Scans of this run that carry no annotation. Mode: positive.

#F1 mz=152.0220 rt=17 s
m/z 128.019 [147] 135.037 [170] 136.047 [999] 146.026 [135].

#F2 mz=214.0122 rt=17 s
m/z 90.052 [35] 129.112 [44] 138.056 [29] 143.075 [48] 153.042 [42] 154.091 [47] 169.093 [35] 170.094 [74] 179.074 [29] 182.088 [44] 197.080 [27] 197.151 [21] 212.103 [20] 214.012 [999].

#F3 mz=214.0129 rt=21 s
m/z 90.056 [86] 112.015 [84] 125.022 [53] 130.056 [89] 135.011 [69] 139.087 [51] 143.994 [66] 147.014 [46] 150.063 [76] 152.035 [46] 153.035 [66] 155.082 [66] 183.019 [64] 188.968 [53] 197.122 [64] 206.027 [41] 214.012 [999].

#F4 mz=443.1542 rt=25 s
m/z 119.036 [47] 132.075 [20] 132.106 [18] 136.063 [621] 137.045 [225] 138.047 [47] 148.061 [24] 149.065 [27] 152.057 [274] 198.037 [20] 268.105 [999] 269.106 [103] 305.087 [21] 305.154 [18] 329.994 [27] 351.047 [18] 361.059 [48] 379.073 [21].

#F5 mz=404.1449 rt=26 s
m/z 96.043 [30] 97.029 [60] 104.073 [31] 132.103 [54] 136.063 [999] 137.047 [228] 148.059 [46] 179.046 [36] 185.971 [31] 199.041 [34] 227.040 [37] 256.019 [31] 268.106 [886] 269.110 [58] 290.063 [34] 307.084 [92] 361.339 [36] 404.146 [30].

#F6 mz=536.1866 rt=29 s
m/z 86.061 [18] 120.022 [25] 120.067 [18] 126.854 [21] 136.062 [555] 137.046 [558] 138.051 [74] 148.064 [26] 177.038 [18] 263.190 [18] 267.896 [22] 268.105 [999] 269.108 [187] 270.096 [65] 291.070 [41] 315.048 [18] 439.415 [24] 495.556 [20].

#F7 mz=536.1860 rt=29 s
m/z 97.029 [17] 119.034 [21] 136.062 [602] 137.046 [471] 180.050 [32] 215.054 [17] 218.979 [21] 231.046 [27] 268.106 [999] 269.091 [186] 270.102 [20] 272.928 [17] 274.060 [21] 280.977 [19] 291.067 [29] 291.102 [27] 377.027 [18] 417.112 [17].

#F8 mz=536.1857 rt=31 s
m/z 119.036 [12] 136.063 [527] 137.047 [395] 138.053 [19] 179.068 [12] 268.106 [999] 269.096 [98] 270.104 [34].

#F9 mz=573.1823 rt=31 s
m/z 97.027 [19] 114.156 [28] 133.057 [19] 136.063 [701] 137.047 [999] 138.050 [59] 152.055 [28] 174.045 [35] 255.052 [19] 261.029 [18] 268.105 [776] 269.048 [21] 269.090 [252] 270.094 [42] 307.043 [23] 389.044 [18] 500.458 [20] 524.585 [29].

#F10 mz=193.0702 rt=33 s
m/z 89.055 [97] 128.983 [101] 133.065 [74] 134.028 [121] 136.045 [168] 136.063 [664] 137.059 [74] 140.039 [104] 164.981 [104] 165.007 [77] 170.068 [999] 173.046 [77] 174.057 [94] 178.011 [87] 181.967 [80] 187.011 [87] 191.038 [107] 193.068 [402].

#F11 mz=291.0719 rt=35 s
m/z 115.028 [134] 139.052 [94] 152.061 [79] 159.030 [999] 160.016 [87] 160.059 [98] 160.095 [102] 161.055 [83] 209.101 [79] 210.925 [106] 211.011 [134] 211.059 [130] 229.090 [79] 244.134 [118] 263.043 [106] 269.165 [98] 272.129 [83] 291.074 [621].

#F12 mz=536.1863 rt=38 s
m/z 119.034 [11] 136.062 [492] 137.047 [469] 138.049 [53] 268.053 [21] 268.105 [999] 269.095 [126] 270.096 [14].

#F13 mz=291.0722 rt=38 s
m/z 97.067 [126] 129.050 [70] 133.051 [63] 134.105 [94] 159.027 [999] 160.059 [73] 161.016 [73] 162.984 [98] 169.052 [87] 189.089 [70] 197.076 [98] 201.122 [122] 215.135 [84] 233.042 [87] 249.003 [101] 268.982 [133] 270.902 [66] 291.073 [500].

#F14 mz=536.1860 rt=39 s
m/z 136.062 [384] 137.047 [504] 138.049 [15] 268.106 [999] 269.092 [156] 270.098 [15].

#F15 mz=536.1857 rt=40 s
m/z 119.034 [23] 136.062 [614] 137.047 [560] 138.051 [51] 268.106 [999] 269.096 [117] 270.097 [20].

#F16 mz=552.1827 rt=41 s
m/z 136.040 [51] 136.061 [216] 137.046 [249] 152.024 [46] 152.058 [999] 153.060 [178] 164.993 [43] 250.076 [34] 268.106 [253] 269.108 [77] 281.837 [38] 284.102 [576] 285.105 [167] 303.162 [41] 337.103 [41] 424.043 [41] 461.459 [37] 527.496 [38].

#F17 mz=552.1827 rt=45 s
m/z 128.048 [49] 137.044 [157] 149.007 [37] 150.867 [39] 152.058 [999] 153.070 [60] 190.983 [35] 196.030 [40] 218.982 [68] 232.015 [47] 284.065 [72] 284.100 [459] 285.101 [61] 330.041 [42] 375.219 [37] 391.974 [47] 407.025 [32] 527.491 [37].

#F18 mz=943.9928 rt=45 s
m/z 137.050 [229] 269.089 [100] 270.085 [69] 273.000 [75] 308.998 [91] 364.090 [145] 396.993 [69] 499.966 [97] 508.930 [75] 540.527 [72] 632.107 [66] 632.611 [87] 819.143 [103] 852.032 [91] 871.345 [91] 907.492 [78] 938.823 [69] 944.001 [999].

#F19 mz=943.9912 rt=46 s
m/z 137.048 [237] 226.948 [92] 269.087 [100] 272.964 [108] 288.943 [92] 290.987 [100] 407.494 [104] 523.064 [175] 525.968 [104] 537.169 [158] 559.147 [108] 590.097 [125] 659.034 [125] 704.612 [100] 777.901 [137] 892.032 [96] 894.998 [96] 943.997 [999].

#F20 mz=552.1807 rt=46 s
m/z 133.052 [44] 137.044 [348] 152.057 [999] 153.061 [68] 182.081 [44] 216.052 [49] 224.038 [120] 229.066 [49] 268.105 [80] 270.008 [49] 283.712 [47] 284.101 [893] 285.086 [57] 286.923 [44] 291.082 [56] 318.854 [57] 324.035 [45] 422.105 [45].

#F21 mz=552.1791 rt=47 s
m/z 119.043 [26] 135.025 [24] 136.061 [51] 137.045 [121] 138.046 [29] 152.058 [999] 153.051 [56] 192.982 [25] 224.043 [45] 268.099 [33] 269.082 [50] 284.066 [75] 284.101 [492] 291.069 [25] 303.987 [43] 347.047 [31] 398.410 [36] 419.343 [26].

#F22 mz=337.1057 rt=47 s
m/z 110.073 [85] 140.069 [96] 190.090 [81] 191.023 [89] 192.998 [112] 215.011 [85] 235.834 [116] 244.133 [62] 264.135 [112] 289.006 [54] 303.216 [85] 312.984 [112] 329.006 [69] 331.047 [69] 337.107 [999].

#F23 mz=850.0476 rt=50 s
m/z 152.054 [167] 226.934 [77] 239.963 [72] 288.944 [74] 291.070 [154] 405.002 [69] 446.932 [69] 466.214 [77] 484.050 [74] 497.391 [77] 584.992 [101] 622.896 [72] 636.000 [69] 640.053 [109] 695.954 [69] 807.998 [999] 809.015 [209] 850.048 [646].

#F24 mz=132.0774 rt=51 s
m/z 113.964 [137] 121.027 [90] 130.030 [40] 132.077 [999].

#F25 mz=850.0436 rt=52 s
m/z 173.997 [48] 234.986 [60] 285.067 [61] 291.080 [63] 319.937 [69] 396.275 [52] 411.944 [61] 497.933 [54] 554.006 [58] 563.968 [58] 635.962 [50] 655.977 [63] 693.992 [54] 704.933 [52] 716.933 [56] 807.999 [999] 808.985 [145] 850.046 [274].

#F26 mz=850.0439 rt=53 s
m/z 180.070 [80] 247.014 [88] 399.941 [88] 523.957 [80] 537.843 [96] 543.964 [77] 574.961 [69] 608.863 [69] 618.852 [71] 652.930 [77] 669.825 [93] 675.977 [148] 679.464 [96] 719.496 [110] 807.823 [88] 808.001 [999] 809.010 [217] 850.045 [458].

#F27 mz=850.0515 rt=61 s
m/z 136.057 [53] 146.984 [38] 327.925 [44] 451.945 [87] 471.962 [50] 488.979 [47] 529.903 [40] 571.373 [40] 617.103 [44] 635.954 [55] 637.446 [41] 647.408 [40] 675.987 [69] 693.966 [43] 709.936 [43] 808.003 [999] 808.994 [83] 850.051 [380].

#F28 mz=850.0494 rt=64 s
m/z 175.977 [45] 247.009 [84] 317.940 [97] 543.927 [43] 559.344 [54] 576.845 [49] 614.968 [47] 652.975 [52] 663.477 [47] 675.980 [122] 721.895 [54] 758.626 [68] 771.254 [57] 807.902 [56] 808.004 [999] 808.828 [50] 808.998 [102] 850.044 [377].

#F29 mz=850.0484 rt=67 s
m/z 136.063 [59] 245.945 [51] 308.081 [59] 337.946 [63] 452.910 [50] 460.995 [53] 523.964 [48] 543.954 [82] 568.521 [82] 656.002 [57] 675.978 [147] 695.989 [67] 697.005 [86] 738.936 [48] 794.208 [63] 808.008 [999] 809.004 [139] 850.052 [381].

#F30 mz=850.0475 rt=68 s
m/z 268.997 [52] 319.937 [116] 351.956 [54] 397.041 [50] 441.107 [50] 481.143 [64] 523.953 [73] 543.954 [54] 662.386 [58] 666.389 [73] 675.938 [60] 675.982 [145] 693.109 [50] 808.000 [999] 808.973 [58] 809.029 [79] 809.989 [114] 850.038 [544].

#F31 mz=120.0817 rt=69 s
m/z 96.997 [47] 103.055 [101] 118.061 [56] 120.082 [999].

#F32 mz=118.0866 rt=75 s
m/z 117.982 [138] 118.086 [999].

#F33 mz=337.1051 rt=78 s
m/z 131.048 [114] 137.102 [89] 141.165 [119] 165.010 [114] 205.103 [119] 219.980 [163] 220.975 [99] 234.059 [143] 244.949 [114] 257.047 [139] 261.033 [124] 265.025 [99] 268.030 [99] 298.708 [109] 309.058 [124] 314.098 [208] 321.842 [119] 337.105 [999].

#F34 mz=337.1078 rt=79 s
m/z 146.030 [87] 160.038 [55] 181.099 [103] 192.963 [83] 219.182 [119] 234.900 [115] 249.119 [75] 261.006 [63] 267.033 [87] 295.348 [135] 317.037 [83] 320.135 [95] 326.883 [79] 335.124 [67] 335.223 [301] 335.314 [119] 337.106 [999].

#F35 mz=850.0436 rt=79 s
m/z 175.993 [53] 245.937 [90] 246.918 [80] 246.974 [53] 252.073 [57] 359.946 [63] 464.018 [66] 559.899 [66] 635.933 [61] 635.975 [82] 654.955 [61] 675.973 [137] 695.985 [111] 808.001 [999] 808.998 [88] 809.993 [100] 810.036 [72] 850.044 [366].

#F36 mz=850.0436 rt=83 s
m/z 182.968 [80] 247.720 [88] 403.421 [71] 489.998 [95] 518.399 [66] 524.435 [71] 543.929 [126] 543.957 [99] 563.959 [75] 675.964 [119] 676.985 [80] 695.864 [75] 807.874 [82] 807.996 [999] 808.959 [106] 809.004 [190] 814.877 [77] 850.054 [563].

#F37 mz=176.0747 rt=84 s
m/z 84.963 [98] 87.028 [102] 95.049 [132] 96.083 [90] 100.990 [109] 126.044 [124] 131.976 [87] 135.003 [128] 141.033 [136] 144.039 [109] 146.997 [79] 159.047 [136] 159.966 [72] 165.011 [113] 176.072 [999].

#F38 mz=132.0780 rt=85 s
m/z 86.099 [135] 90.056 [193] 90.947 [47] 101.023 [112] 113.965 [159] 115.043 [75] 130.088 [152] 132.077 [999].

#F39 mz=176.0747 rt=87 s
m/z 85.945 [66] 86.876 [57] 87.022 [160] 102.971 [77] 112.010 [63] 114.973 [63] 119.046 [63] 120.006 [52] 124.078 [100] 128.950 [60] 134.990 [31] 146.017 [60] 148.062 [74] 149.016 [89] 159.046 [315] 161.045 [69] 176.076 [999].

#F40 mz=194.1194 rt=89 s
m/z 83.051 [83] 86.096 [546] 87.047 [109] 118.985 [83] 134.011 [70] 135.043 [539] 136.049 [70] 137.062 [73] 147.039 [137] 154.966 [99] 158.091 [86] 162.815 [86] 172.987 [83] 175.122 [93] 176.123 [96] 180.905 [89] 183.130 [83] 194.119 [999].

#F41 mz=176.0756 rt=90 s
m/z 85.012 [27] 86.070 [19] 87.026 [111] 104.009 [26] 113.042 [25] 120.012 [33] 130.069 [37] 133.921 [24] 141.034 [29] 148.029 [22] 149.011 [24] 149.996 [20] 153.940 [27] 158.854 [17] 159.048 [291] 167.020 [17] 174.088 [28] 176.076 [999].

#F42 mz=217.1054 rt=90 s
m/z 86.095 [47] 98.025 [47] 130.012 [58] 130.086 [51] 147.116 [49] 156.104 [58] 170.086 [73] 172.094 [69] 172.133 [89] 181.997 [67] 186.926 [60] 195.024 [49] 195.102 [71] 197.943 [58] 201.112 [102] 207.024 [65] 211.014 [118] 217.105 [999].

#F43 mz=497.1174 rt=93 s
m/z 129.103 [107] 130.051 [122] 136.063 [999] 137.065 [70] 159.061 [69] 177.030 [75] 184.097 [56] 231.045 [45] 261.130 [104] 348.071 [247] 349.077 [56] 428.036 [392] 429.042 [60] 437.155 [133] 438.152 [46] 464.126 [81] 494.277 [54] 497.120 [693].

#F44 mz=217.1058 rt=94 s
m/z 84.046 [56] 85.011 [56] 86.097 [58] 91.055 [78] 112.113 [51] 131.005 [51] 133.102 [58] 147.115 [54] 148.041 [54] 165.009 [66] 167.155 [56] 170.059 [73] 170.080 [78] 172.139 [66] 174.059 [66] 183.021 [61] 193.143 [71] 217.104 [999].

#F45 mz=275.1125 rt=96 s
m/z 84.082 [106] 87.104 [50] 110.069 [48] 120.082 [61] 124.086 [55] 144.101 [58] 144.899 [53] 154.941 [51] 157.004 [51] 157.134 [50] 191.086 [83] 198.046 [50] 201.060 [65] 210.084 [53] 220.127 [55] 257.908 [66] 258.148 [50] 275.112 [999].

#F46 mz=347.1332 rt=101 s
m/z 98.062 [148] 120.081 [123] 131.052 [82] 142.083 [82] 150.066 [87] 176.034 [115] 181.139 [82] 184.077 [87] 205.108 [89] 216.023 [89] 224.095 [82] 228.136 [161] 229.091 [82] 286.155 [82] 295.177 [87] 341.190 [118] 345.167 [82] 347.133 [999].

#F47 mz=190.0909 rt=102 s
m/z 76.020 [26] 85.094 [47] 86.097 [83] 86.990 [19] 101.042 [128] 102.044 [18] 122.029 [24] 141.022 [27] 144.106 [26] 146.059 [190] 146.090 [45] 151.030 [24] 162.970 [23] 173.013 [32] 173.066 [250] 175.066 [41] 180.980 [20] 190.092 [999].

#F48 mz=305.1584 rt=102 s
m/z 91.056 [151] 93.068 [160] 120.088 [122] 129.099 [164] 130.089 [147] 159.089 [109] 169.098 [109] 171.070 [113] 171.119 [151] 186.059 [151] 188.040 [118] 207.028 [113] 231.045 [147] 256.794 [139] 297.973 [113] 303.107 [193] 303.185 [109] 305.160 [999].

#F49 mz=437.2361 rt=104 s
m/z 120.083 [134] 122.071 [149] 127.090 [273] 129.065 [236] 132.100 [162] 207.131 [191] 235.121 [219] 336.178 [154] 344.694 [318] 357.204 [159] 372.205 [159] 373.206 [211] 374.212 [186] 401.721 [189] 418.230 [181] 428.228 [169] 433.067 [127] 437.236 [999].

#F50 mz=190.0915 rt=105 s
m/z 84.960 [41] 86.098 [110] 86.991 [142] 103.036 [45] 104.053 [35] 114.028 [37] 134.025 [47] 144.053 [52] 144.085 [71] 145.027 [50] 149.970 [49] 158.033 [62] 166.969 [65] 167.985 [63] 173.062 [170] 174.064 [41] 179.036 [41] 190.092 [999].

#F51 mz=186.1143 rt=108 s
m/z 86.095 [43] 87.043 [128] 100.076 [35] 113.963 [53] 116.967 [30] 117.981 [52] 126.054 [32] 126.091 [366] 133.868 [49] 140.933 [35] 156.119 [52] 161.971 [65] 163.086 [46] 163.111 [42] 167.006 [30] 173.044 [55] 176.047 [66] 186.115 [999].

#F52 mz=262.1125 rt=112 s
m/z 97.008 [50] 107.050 [59] 109.062 [44] 111.082 [73] 120.079 [54] 122.099 [67] 125.099 [50] 132.012 [293] 138.132 [50] 141.040 [63] 160.070 [57] 164.979 [61] 174.093 [55] 209.085 [80] 239.011 [50] 245.057 [46] 245.089 [209] 262.112 [999].

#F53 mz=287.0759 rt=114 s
m/z 79.046 [172] 86.056 [136] 109.031 [120] 110.071 [124] 123.973 [108] 135.119 [92] 156.047 [152] 167.032 [116] 169.097 [100] 185.048 [120] 186.083 [100] 196.966 [92] 237.109 [96] 270.211 [96] 272.158 [132] 283.078 [132] 285.085 [128] 287.077 [999].

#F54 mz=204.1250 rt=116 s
m/z 81.086 [134] 86.095 [363] 129.994 [215] 132.011 [112] 138.054 [134] 141.009 [85] 150.992 [121] 158.117 [999] 161.084 [85] 167.022 [157] 171.100 [215] 202.000 [54].

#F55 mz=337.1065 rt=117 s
m/z 86.097 [163] 110.087 [83] 130.051 [155] 175.066 [80] 177.051 [102] 230.031 [93] 232.118 [88] 245.014 [115] 298.118 [91] 307.073 [96] 307.137 [104] 314.026 [85] 318.125 [104] 325.716 [102] 334.822 [83] 334.840 [93] 335.138 [158] 337.109 [999].

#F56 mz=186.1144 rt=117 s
m/z 80.050 [136] 86.099 [85] 97.067 [76] 110.100 [70] 126.030 [79] 128.949 [73] 131.000 [51] 135.074 [94] 140.106 [345] 161.964 [70] 163.114 [76] 164.985 [133] 168.042 [54] 181.117 [45] 181.953 [48] 186.115 [999].

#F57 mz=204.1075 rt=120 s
m/z 76.021 [24] 81.072 [61] 89.003 [16] 100.113 [141] 105.000 [42] 115.057 [44] 116.052 [25] 132.086 [14] 141.025 [17] 141.075 [24] 147.048 [17] 158.101 [55] 187.000 [15] 187.081 [210] 188.082 [38] 197.030 [17] 200.964 [20] 204.107 [999].

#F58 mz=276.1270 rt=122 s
m/z 108.055 [105] 156.000 [139] 163.047 [116] 164.985 [112] 165.076 [143] 174.055 [112] 192.112 [93] 193.043 [128] 210.047 [105] 216.081 [97] 223.052 [132] 231.012 [116] 235.026 [97] 259.101 [174] 261.768 [108] 274.177 [174] 274.194 [170] 276.128 [999].

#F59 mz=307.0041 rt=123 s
m/z 86.100 [201] 109.051 [119] 122.059 [111] 129.101 [111] 151.059 [111] 158.046 [156] 162.020 [140] 165.005 [107] 165.024 [164] 182.072 [140] 184.045 [173] 199.044 [103] 205.081 [115] 206.049 [169] 219.902 [103] 256.036 [103] 305.166 [119] 307.006 [999].

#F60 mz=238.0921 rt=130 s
m/z 86.989 [106] 88.040 [106] 112.087 [84] 119.085 [91] 124.989 [87] 163.073 [87] 177.014 [91] 186.017 [160] 193.099 [65] 195.024 [144] 223.117 [87] 238.088 [999].

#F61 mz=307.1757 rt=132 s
m/z 90.067 [80] 113.060 [999] 114.060 [108] 130.030 [60] 148.065 [60] 181.093 [65] 184.955 [65] 187.057 [88] 187.075 [65] 204.011 [65] 211.147 [68] 219.023 [78] 249.115 [78] 253.047 [65] 264.133 [75] 269.111 [78] 287.292 [83] 307.174 [85].

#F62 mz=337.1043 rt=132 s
m/z 137.053 [123] 137.099 [94] 146.058 [81] 151.116 [89] 156.079 [145] 164.054 [77] 164.074 [98] 166.085 [77] 170.914 [89] 186.120 [123] 199.096 [204] 243.088 [81] 245.027 [94] 284.140 [119] 290.125 [106] 317.775 [111] 332.151 [89] 337.107 [999].

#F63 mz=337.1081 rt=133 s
m/z 104.055 [705] 132.017 [431] 137.090 [646] 164.048 [999] 164.072 [509] 166.087 [666] 174.056 [450] 189.058 [431] 193.003 [450] 227.105 [627] 229.019 [666] 230.935 [646] 241.083 [705] 301.172 [509] 302.095 [431] 319.048 [646] 325.135 [646] 335.171 [862].

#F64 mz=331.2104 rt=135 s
m/z 120.013 [55] 145.046 [51] 149.060 [140] 151.054 [57] 159.099 [49] 179.982 [57] 184.989 [80] 213.112 [61] 228.151 [63] 235.048 [45] 259.019 [57] 267.173 [51] 293.208 [57] 306.985 [78] 329.124 [76] 329.153 [135] 329.197 [186] 331.211 [999].

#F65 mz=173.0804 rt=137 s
m/z 84.955 [80] 113.962 [60] 131.001 [60] 148.050 [48] 149.948 [50] 150.014 [108] 151.147 [75] 151.940 [100] 158.999 [75] 160.044 [65] 162.071 [70] 167.949 [75] 169.048 [78] 173.080 [999].

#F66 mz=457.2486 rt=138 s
m/z 86.095 [471] 113.065 [85] 121.110 [110] 134.046 [284] 135.050 [92] 141.103 [236] 171.062 [85] 183.157 [159] 201.124 [999] 202.125 [90] 229.117 [338] 230.095 [85] 258.065 [90] 334.191 [233] 342.198 [192] 344.186 [274] 345.197 [115] 349.049 [125].

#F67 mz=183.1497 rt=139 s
m/z 75.026 [32] 81.072 [46] 85.064 [97] 97.968 [43] 123.051 [37] 131.974 [62] 132.959 [32] 141.963 [40] 145.050 [32] 154.049 [40] 156.140 [999] 160.968 [43] 161.101 [150] 162.114 [47] 163.117 [37] 168.089 [43] 177.980 [32] 183.153 [736].

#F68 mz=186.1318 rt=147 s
m/z 87.045 [83] 118.999 [114] 123.041 [142] 127.088 [98] 136.957 [110] 141.058 [90] 153.050 [134] 161.191 [79] 162.973 [118] 163.115 [999] 164.067 [240] 164.121 [271] 165.007 [145] 176.072 [150] 180.014 [75] 181.127 [220] 183.014 [94] 186.129 [385].

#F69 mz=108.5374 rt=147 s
m/z 81.036 [447] 81.066 [289] 87.005 [736] 87.083 [736] 90.065 [999] 90.902 [579] 96.006 [710].

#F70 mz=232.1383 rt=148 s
m/z 83.088 [111] 128.144 [107] 149.008 [107] 160.062 [90] 166.997 [102] 182.122 [98] 185.985 [68] 198.032 [141] 204.035 [68] 207.119 [120] 213.172 [111] 215.110 [120] 216.109 [128] 232.138 [999].

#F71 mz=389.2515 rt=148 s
m/z 131.002 [75] 134.064 [88] 149.024 [136] 174.046 [75] 180.009 [77] 201.138 [77] 204.043 [90] 205.926 [90] 219.114 [82] 241.064 [121] 310.930 [77] 322.859 [75] 353.043 [88] 369.240 [80] 378.094 [118] 387.204 [268] 387.240 [162] 389.251 [999].

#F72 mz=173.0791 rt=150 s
m/z 92.900 [40] 122.022 [135] 128.070 [81] 131.929 [61] 132.890 [74] 137.059 [74] 149.940 [74] 150.012 [259] 150.945 [74] 151.124 [74] 169.952 [67] 173.079 [999].

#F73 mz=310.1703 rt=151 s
m/z 84.042 [128] 127.037 [135] 138.023 [957] 140.143 [93] 141.003 [116] 149.013 [101] 152.073 [112] 166.948 [151] 198.045 [318] 203.148 [105] 221.025 [120] 237.033 [132] 239.000 [120] 246.046 [108] 254.991 [108] 260.060 [132] 266.960 [101] 310.169 [999].

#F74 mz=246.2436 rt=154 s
m/z 130.934 [81] 131.005 [84] 171.061 [74] 175.040 [111] 185.120 [78] 193.057 [57] 211.137 [98] 219.041 [78] 228.104 [213] 229.238 [81] 235.005 [67] 242.050 [111] 246.243 [999].

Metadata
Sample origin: Mus musculus
Mass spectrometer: Bruker impact HD (Q-TOF)
This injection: time: embryonic day 17.5; material: maternal brain
Study: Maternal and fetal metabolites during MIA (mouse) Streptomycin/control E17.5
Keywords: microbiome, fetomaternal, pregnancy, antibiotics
